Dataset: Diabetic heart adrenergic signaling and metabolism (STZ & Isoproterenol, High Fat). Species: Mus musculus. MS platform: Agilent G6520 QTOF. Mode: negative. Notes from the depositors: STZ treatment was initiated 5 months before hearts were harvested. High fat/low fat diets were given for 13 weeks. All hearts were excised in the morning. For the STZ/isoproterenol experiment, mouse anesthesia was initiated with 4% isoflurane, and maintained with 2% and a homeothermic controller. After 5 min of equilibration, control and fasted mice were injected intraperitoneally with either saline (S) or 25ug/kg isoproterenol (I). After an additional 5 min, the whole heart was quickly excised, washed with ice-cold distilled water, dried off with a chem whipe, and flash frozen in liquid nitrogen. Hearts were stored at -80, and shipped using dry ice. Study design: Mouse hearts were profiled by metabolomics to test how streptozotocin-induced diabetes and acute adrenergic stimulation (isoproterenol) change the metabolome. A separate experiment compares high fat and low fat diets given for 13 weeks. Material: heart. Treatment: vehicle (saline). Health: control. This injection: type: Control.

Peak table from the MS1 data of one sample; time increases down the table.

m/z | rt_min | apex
702.490 | 0.14 | 1.4e3
704.471 | 0.14 | 9.3e2
846.578 | 0.21 | 8.4e2
672.511 | 0.23 | 8.4e2
631.526 | 0.24 | 1.9e3
442.121 | 0.26 | 1.1e3
327.226 | 0.29 | 1.7e3
624.546 | 0.44 | 1.3e3
465.117 | 0.48 | 9.6e2
700.519 | 0.54 | 1.0e3
848.614 | 0.54 | 8.3e2
198.948 | 0.58 | 9.5e2
700.525 | 0.61 | 1.0e3
275.098 | 0.61 | 7.7e2
284.257 | 0.63 | 9.7e2
146.022 | 0.66 | 8.5e2
232.916 | 0.71 | 9.5e2
652.565 | 0.71 | 8.3e2
232.992 | 0.72 | 8.4e2
233.037 | 0.76 | 9.1e2
600.215 | 0.76 | 8.9e2
778.550 | 0.79 | 8.1e2
331.254 | 0.82 | 1.1e3
652.555 | 0.82 | 9.1e2
672.509 | 0.84 | 8.6e2
679.502 | 0.86 | 8.3e2
874.503 | 0.86 | 8.2e2
284.257 | 0.86 | 7.7e2
727.534 | 0.87 | 1.1e3
271.092 | 0.87 | 9.7e2
422.218 | 0.89 | 9.2e2
959.953 | 0.91 | 1.4e3
391.278 | 0.91 | 1.1e3
652.563 | 0.91 | 7.9e2
442.123 | 0.94 | 1.5e3
600.214 | 0.94 | 8.3e2
650.561 | 0.94 | 7.7e2
146.023 | 0.99 | 1.1e3
653.537 | 0.99 | 8.1e2
519.096 | 1.02 | 1.2e3
821.601 | 1.02 | 9.1e2
367.235 | 1.02 | 7.8e2
233.037 | 1.04 | 8.4e2
672.517 | 1.06 | 8.5e2
828.969 | 1.06 | 8.5e2
247.037 | 1.07 | 1.4e3
679.506 | 1.07 | 9.1e2
271.094 | 1.09 | 1.1e3
325.024 | 1.16 | 9.2e2
232.995 | 1.27 | 9.5e2
180.986 | 1.27 | 7.9e2
748.509 | 1.30 | 1.2e3
788.517 | 1.30 | 8.1e2
1159.959 | 1.30 | 7.9e2
232.914 | 1.32 | 8.3e2
253.209 | 1.34 | 7.8e2
681.559 | 1.37 | 1.9e3
146.023 | 1.39 | 1.0e3
233.039 | 1.42 | 1.0e3
600.221 | 1.42 | 9.8e2
289.052 | 1.47 | 1.0e3
406.147 | 1.49 | 1.8e3
591.542 | 1.49 | 1.6e3
271.093 | 1.49 | 1.1e3
618.566 | 1.50 | 2.8e3
407.148 | 1.50 | 9.5e2
698.502 | 1.52 | 1.2e3
303.225 | 1.52 | 8.9e2
211.073 | 1.54 | 1.7e3
679.524 | 1.54 | 1.3e3
652.554 | 1.54 | 1.2e3
465.122 | 1.54 | 1.1e3
653.531 | 1.54 | 1.1e3
644.579 | 1.55 | 1.3e3
678.576 | 1.55 | 1.1e3
285.092 | 1.57 | 1.7e3
650.556 | 1.57 | 1.6e3
658.546 | 1.57 | 8.3e2
819.599 | 1.57 | 8.0e2
619.571 | 1.59 | 1.4e3
671.575 | 1.59 | 7.9e2
672.518 | 1.60 | 9.6e2
275.099 | 1.62 | 1.1e3
437.236 | 1.62 | 9.5e2
812.501 | 1.64 | 1.8e3
197.801 | 1.64 | 1.5e3
519.099 | 1.64 | 1.2e3
874.503 | 1.64 | 1.2e3
136.887 | 1.64 | 1.0e3
700.537 | 1.64 | 8.5e2
402.133 | 1.65 | 1.3e3
291.090 | 1.65 | 9.4e2
233.035 | 1.67 | 1.2e3
288.060 | 1.67 | 9.8e2
180.921 | 1.67 | 8.5e2
274.044 | 1.69 | 3.0e3
388.123 | 1.69 | 2.0e3
339.026 | 1.69 | 1.6e3
327.013 | 1.69 | 1.4e3
341.025 | 1.69 | 1.1e3
318.138 | 1.69 | 9.3e2
249.031 | 1.70 | 2.3e3
470.241 | 1.70 | 1.3e3
329.086 | 1.70 | 1.2e3
208.928 | 1.70 | 1.2e3
138.936 | 1.70 | 1.1e3
390.120 | 1.70 | 1.1e3
232.993 | 1.70 | 9.2e2
515.262 | 1.70 | 8.6e2
198.888 | 1.70 | 8.2e2
288.897 | 1.70 | 8.0e2
232.917 | 1.72 | 3.3e3
331.091 | 1.72 | 1.3e3
286.900 | 1.72 | 1.3e3
174.053 | 1.72 | 8.9e2
204.906 | 1.72 | 8.8e2
332.089 | 1.72 | 7.8e2
141.012 | 1.74 | 3.1e3
116.962 | 1.74 | 1.5e3
136.931 | 1.74 | 1.5e3
215.027 | 1.74 | 1.0e3
198.948 | 1.74 | 8.9e2
195.804 | 1.77 | 1.6e3
160.837 | 1.77 | 1.1e3
188.934 | 1.79 | 2.3e3
441.131 | 1.79 | 1.2e3
162.834 | 1.79 | 1.0e3
199.799 | 1.79 | 9.2e2
621.295 | 1.79 | 7.9e2
523.265 | 1.80 | 8.3e2
701.477 | 1.84 | 2.7e3
197.802 | 1.84 | 2.0e3
828.971 | 1.84 | 1.2e3
449.175 | 1.84 | 8.6e2
681.557 | 1.85 | 3.3e3
467.209 | 1.85 | 1.3e3
455.202 | 1.85 | 1.2e3
489.266 | 1.85 | 1.1e3
603.487 | 1.85 | 8.7e2
593.329 | 1.85 | 8.2e2
577.323 | 1.87 | 2.7e3
575.313 | 1.87 | 2.5e3
431.208 | 1.87 | 1.7e3
508.248 | 1.87 | 1.2e3
583.335 | 1.87 | 1.2e3
152.991 | 1.87 | 1.1e3
547.290 | 1.87 | 1.0e3
516.258 | 1.87 | 1.0e3
503.248 | 1.87 | 9.5e2
582.343 | 1.89 | 3.3e3
566.308 | 1.89 | 2.0e3
487.269 | 1.89 | 1.4e3
693.954 | 1.89 | 1.4e3
517.221 | 1.89 | 1.3e3
605.301 | 1.90 | 2.3e3
584.340 | 1.90 | 1.7e3
603.945 | 1.90 | 1.4e3
550.299 | 1.90 | 1.4e3
521.262 | 1.90 | 1.3e3
506.302 | 1.90 | 1.2e3
411.249 | 1.90 | 1.1e3
465.294 | 1.90 | 1.1e3
606.320 | 1.90 | 1.1e3
493.212 | 1.90 | 1.1e3
476.290 | 1.90 | 1.0e3
442.127 | 1.90 | 9.6e2
423.136 | 1.90 | 8.0e2
435.242 | 1.92 | 3.4e3
297.235 | 1.92 | 2.3e3
457.226 | 1.92 | 1.8e3
434.231 | 1.92 | 1.4e3
483.244 | 1.92 | 1.3e3
495.219 | 1.92 | 1.2e3
518.287 | 1.92 | 1.1e3
542.308 | 1.92 | 1.0e3
460.251 | 1.92 | 9.8e2
505.260 | 1.92 | 9.6e2
523.273 | 1.92 | 9.6e2
199.161 | 1.92 | 9.1e2
469.933 | 1.92 | 8.5e2
673.545 | 1.92 | 8.4e2
545.291 | 1.92 | 7.7e2
251.194 | 1.93 | 3.9e3
598.299 | 1.93 | 3.1e3
411.256 | 1.93 | 1.5e3
471.289 | 1.93 | 1.1e3
298.261 | 1.93 | 1.1e3
549.300 | 1.93 | 1.1e3
115.038 | 1.93 | 9.2e2
355.106 | 1.93 | 8.7e2
226.180 | 1.93 | 8.5e2
590.290 | 1.93 | 8.2e2
581.944 | 1.95 | 3.5e3
504.295 | 1.95 | 2.9e3
421.137 | 1.95 | 2.2e3
651.556 | 1.95 | 1.7e3
528.290 | 1.95 | 1.5e3
585.331 | 1.95 | 1.4e3
213.122 | 1.95 | 1.4e3
357.922 | 1.95 | 1.3e3
576.313 | 1.95 | 1.2e3
326.298 | 1.95 | 1.2e3
559.309 | 1.95 | 1.1e3
508.321 | 1.95 | 1.1e3
118.900 | 1.95 | 1.1e3
660.246 | 1.95 | 1.1e3
485.278 | 1.95 | 9.8e2
460.241 | 1.95 | 9.0e2
893.586 | 1.95 | 8.9e2
818.587 | 1.95 | 7.9e2
433.228 | 1.97 | 3.8e3
295.225 | 1.97 | 2.8e3
341.204 | 1.97 | 2.0e3
440.254 | 1.97 | 1.7e3
421.208 | 1.97 | 1.4e3
241.187 | 1.97 | 1.2e3
517.228 | 1.97 | 1.1e3
421.274 | 1.97 | 9.9e2
324.279 | 1.97 | 9.6e2
116.904 | 1.97 | 8.1e2
242.170 | 1.98 | 2.9e3
599.294 | 1.98 | 1.8e3
564.524 | 1.98 | 1.6e3
239.157 | 1.98 | 1.4e3
312.236 | 1.98 | 1.4e3
365.235 | 1.98 | 1.3e3
453.283 | 1.98 | 1.2e3
705.976 | 1.98 | 9.5e2
560.316 | 1.98 | 8.6e2
92.925 | 1.98 | 8.4e2
227.194 | 2.00 | 3.6e3
417.302 | 2.00 | 3.4e3
645.583 | 2.00 | 2.5e3
223.162 | 2.00 | 2.5e3
168.061 | 2.00 | 1.9e3
254.213 | 2.00 | 1.6e3
892.584 | 2.00 | 1.4e3
122.040 | 2.00 | 1.3e3
239.229 | 2.00 | 1.3e3
793.294 | 2.00 | 1.0e3
455.301 | 2.00 | 1.0e3
252.198 | 2.00 | 9.7e2
301.205 | 2.00 | 9.3e2
793.538 | 2.02 | 3.8e3
225.178 | 2.02 | 3.5e3
418.259 | 2.02 | 2.0e3
157.118 | 2.02 | 1.9e3
672.544 | 2.02 | 1.8e3
419.275 | 2.02 | 1.8e3
213.119 | 2.02 | 1.7e3
116.957 | 2.02 | 1.2e3
278.215 | 2.02 | 1.2e3
322.267 | 2.02 | 9.3e2
599.219 | 2.03 | 3.5e3
287.153 | 2.03 | 2.0e3
289.131 | 2.03 | 1.8e3
308.268 | 2.03 | 1.6e3
265.103 | 2.03 | 1.5e3
343.218 | 2.03 | 1.5e3
313.244 | 2.03 | 1.1e3
675.489 | 2.03 | 1.0e3
894.579 | 2.03 | 9.6e2
553.186 | 2.03 | 9.4e2
547.298 | 2.03 | 8.2e2
390.247 | 2.05 | 3.4e3
108.993 | 2.05 | 2.8e3
277.114 | 2.05 | 2.7e3
163.057 | 2.05 | 2.1e3
241.073 | 2.05 | 1.2e3
846.639 | 2.05 | 9.4e2
594.557 | 2.05 | 8.8e2
312.283 | 2.05 | 8.7e2
366.327 | 2.05 | 8.6e2
443.322 | 2.07 | 3.1e3
473.206 | 2.07 | 3.1e3
123.008 | 2.07 | 2.9e3
93.032 | 2.07 | 2.3e3
345.270 | 2.07 | 2.2e3
343.302 | 2.07 | 1.0e3
112.047 | 2.08 | 1.8e3
134.045 | 2.08 | 1.7e3
700.535 | 2.08 | 1.4e3
136.037 | 2.08 | 1.1e3
617.471 | 2.08 | 9.3e2
192.061 | 2.08 | 8.9e2
267.110 | 2.08 | 8.8e2
311.280 | 2.10 | 3.9e3
620.576 | 2.10 | 3.8e3
144.041 | 2.10 | 2.0e3
479.164 | 2.10 | 1.7e3
793.287 | 2.10 | 1.2e3
477.325 | 2.10 | 8.4e2
145.042 | 2.10 | 8.2e2
551.328 | 2.12 | 3.7e3
149.005 | 2.12 | 3.3e3
643.557 | 2.12 | 2.8e3
648.612 | 2.12 | 2.7e3
694.614 | 2.12 | 2.4e3
473.370 | 2.12 | 2.1e3
359.106 | 2.12 | 1.9e3
308.262 | 2.12 | 1.8e3
263.108 | 2.12 | 1.8e3
708.621 | 2.12 | 1.7e3
725.517 | 2.12 | 1.7e3
755.558 | 2.12 | 1.3e3
723.536 | 2.12 | 1.3e3
647.598 | 2.12 | 1.3e3
633.582 | 2.12 | 1.3e3
695.507 | 2.12 | 1.2e3
604.289 | 2.13 | 3.8e3
699.502 | 2.13 | 1.9e3
91.019 | 2.13 | 1.7e3
675.500 | 2.13 | 1.7e3
697.497 | 2.13 | 1.4e3
724.523 | 2.13 | 1.3e3
593.351 | 2.13 | 1.3e3
714.554 | 2.13 | 7.8e2
258.067 | 2.15 | 3.1e3
748.514 | 2.15 | 2.2e3
778.551 | 2.15 | 2.1e3
600.499 | 2.15 | 1.9e3
726.529 | 2.15 | 1.9e3
804.553 | 2.15 | 1.6e3
819.589 | 2.15 | 1.6e3
449.163 | 2.15 | 1.5e3
222.092 | 2.15 | 1.1e3
746.508 | 2.15 | 1.1e3
750.528 | 2.15 | 1.1e3
269.047 | 2.15 | 9.9e2
592.849 | 2.15 | 9.7e2
1031.713 | 2.15 | 9.3e2
279.037 | 2.17 | 3.3e3
872.572 | 2.17 | 3.1e3
835.618 | 2.17 | 2.7e3
1009.721 | 2.17 | 2.1e3
896.578 | 2.17 | 2.0e3
820.560 | 2.17 | 2.0e3
874.578 | 2.17 | 1.6e3
760.525 | 2.17 | 1.5e3
834.564 | 2.17 | 1.5e3
768.529 | 2.17 | 1.4e3
423.133 | 2.17 | 1.3e3
440.247 | 2.17 | 1.3e3
1035.739 | 2.17 | 1.2e3
263.035 | 2.17 | 1.2e3
734.527 | 2.17 | 1.2e3
260.065 | 2.17 | 1.1e3
816.536 | 2.17 | 1.0e3
1121.673 | 2.18 | 3.7e3
421.132 | 2.18 | 2.8e3
587.308 | 2.18 | 2.5e3
421.284 | 2.18 | 2.5e3
689.487 | 2.18 | 2.4e3
365.236 | 2.18 | 2.0e3
589.305 | 2.18 | 1.9e3
367.233 | 2.18 | 1.6e3
752.550 | 2.18 | 1.5e3
441.247 | 2.18 | 1.5e3
682.806 | 2.18 | 9.5e2
802.558 | 2.18 | 9.1e2
509.347 | 2.18 | 9.1e2
676.532 | 2.18 | 8.2e2
772.567 | 2.18 | 8.2e2
1008.703 | 2.18 | 8.1e2
289.063 | 2.18 | 7.8e2
661.470 | 2.20 | 2.6e3
229.042 | 2.20 | 2.3e3
277.106 | 2.20 | 1.2e3
780.547 | 2.20 | 1.1e3
552.319 | 2.20 | 1.1e3
828.555 | 2.20 | 9.6e2
269.052 | 2.20 | 8.0e2
729.509 | 2.22 | 2.6e3
447.313 | 2.22 | 2.3e3
702.588 | 2.22 | 2.0e3
759.544 | 2.22 | 1.4e3
695.489 | 2.22 | 1.0e3
449.312 | 2.22 | 1.0e3
231.038 | 2.22 | 1.0e3
712.569 | 2.22 | 1.0e3
420.288 | 2.22 | 1.0e3
449.170 | 2.22 | 1.0e3
445.357 | 2.22 | 9.0e2
858.587 | 2.22 | 8.4e2
733.526 | 2.23 | 2.6e3
755.531 | 2.23 | 1.6e3
1017.197 | 2.23 | 1.4e3
1121.995 | 2.23 | 1.4e3
243.055 | 2.23 | 1.2e3
691.959 | 2.23 | 1.2e3
590.305 | 2.23 | 9.6e2
761.539 | 2.23 | 9.2e2
758.547 | 2.23 | 8.4e2
739.319 | 2.23 | 8.3e2
422.138 | 2.23 | 8.0e2
767.541 | 2.25 | 1.3e3
827.554 | 2.25 | 9.9e2
1015.198 | 2.25 | 9.5e2
993.926 | 2.25 | 9.4e2
862.630 | 2.25 | 9.3e2
